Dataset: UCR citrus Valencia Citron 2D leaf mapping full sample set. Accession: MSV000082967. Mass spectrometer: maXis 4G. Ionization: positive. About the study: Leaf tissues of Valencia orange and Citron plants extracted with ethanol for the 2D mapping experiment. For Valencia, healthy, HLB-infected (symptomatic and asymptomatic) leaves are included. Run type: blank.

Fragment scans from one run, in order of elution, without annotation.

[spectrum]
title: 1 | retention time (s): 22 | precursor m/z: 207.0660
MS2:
125.985=109;
147.041=102;
150.059=79;
156.982=76;
159.926=76;
179.055=89;
199.001=83;
204.948=92;
205.020=86;
207.068=1000

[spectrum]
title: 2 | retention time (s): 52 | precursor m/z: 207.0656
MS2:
121.101=137;
122.061=141;
146.960=94;
162.021=85;
178.917=113;
184.976=90;
191.038=118;
191.070=94;
191.951=99;
207.066=1000

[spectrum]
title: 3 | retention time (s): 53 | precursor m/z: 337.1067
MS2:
80.947=142;
146.106=113;
203.012=132;
245.042=132;
245.987=113;
279.121=123;
308.970=113;
310.900=162;
323.136=118;
337.105=1000

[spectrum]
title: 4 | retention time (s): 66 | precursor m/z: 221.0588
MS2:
97.988=79;
122.966=161;
134.946=82;
160.996=82;
164.952=82;
186.090=114;
196.921=88;
198.046=88;
199.096=85;
221.061=1000

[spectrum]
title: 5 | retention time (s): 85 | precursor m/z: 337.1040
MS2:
235.974=886;
242.203=628;
245.054=657;
268.058=800;
277.994=686;
288.952=857;
308.919=1000;
310.146=628;
313.077=800;
333.120=886

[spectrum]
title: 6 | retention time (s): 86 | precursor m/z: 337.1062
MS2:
151.053=111;
248.023=120;
284.933=116;
295.192=125;
295.922=111;
298.994=107;
302.041=144;
306.975=107;
320.896=111;
337.105=1000

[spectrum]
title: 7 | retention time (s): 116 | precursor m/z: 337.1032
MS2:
150.975=113;
177.002=46;
217.008=88;
236.994=64;
266.904=110;
300.025=124;
309.887=127;
309.946=106;
316.924=67;
337.106=1000

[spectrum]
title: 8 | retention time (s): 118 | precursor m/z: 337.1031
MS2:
127.889=119;
267.083=119;
283.907=128;
294.968=172;
297.050=110;
314.936=119;
315.020=97;
315.879=128;
331.119=101;
337.106=1000

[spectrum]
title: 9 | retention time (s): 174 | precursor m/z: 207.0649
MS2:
160.036=133;
162.045=99;
162.992=95;
166.965=99;
173.992=102;
179.085=87;
181.983=129;
192.008=125;
197.139=133;
207.067=1000

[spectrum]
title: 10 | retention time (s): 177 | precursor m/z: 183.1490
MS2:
137.137=56;
141.961=113;
148.975=133;
156.139=1000;
157.138=175;
159.970=322;
160.972=82;
162.036=65;
165.091=68;
183.151=715

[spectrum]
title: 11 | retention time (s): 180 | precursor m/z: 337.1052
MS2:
97.079=97;
166.937=59;
180.933=65;
206.899=147;
208.959=65;
233.962=80;
251.934=68;
280.028=62;
305.010=94;
337.105=1000

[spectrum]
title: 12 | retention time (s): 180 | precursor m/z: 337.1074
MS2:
143.991=66;
185.987=55;
186.137=53;
224.137=66;
224.993=51;
242.969=60;
251.931=87;
285.029=70;
300.042=62;
337.107=1000
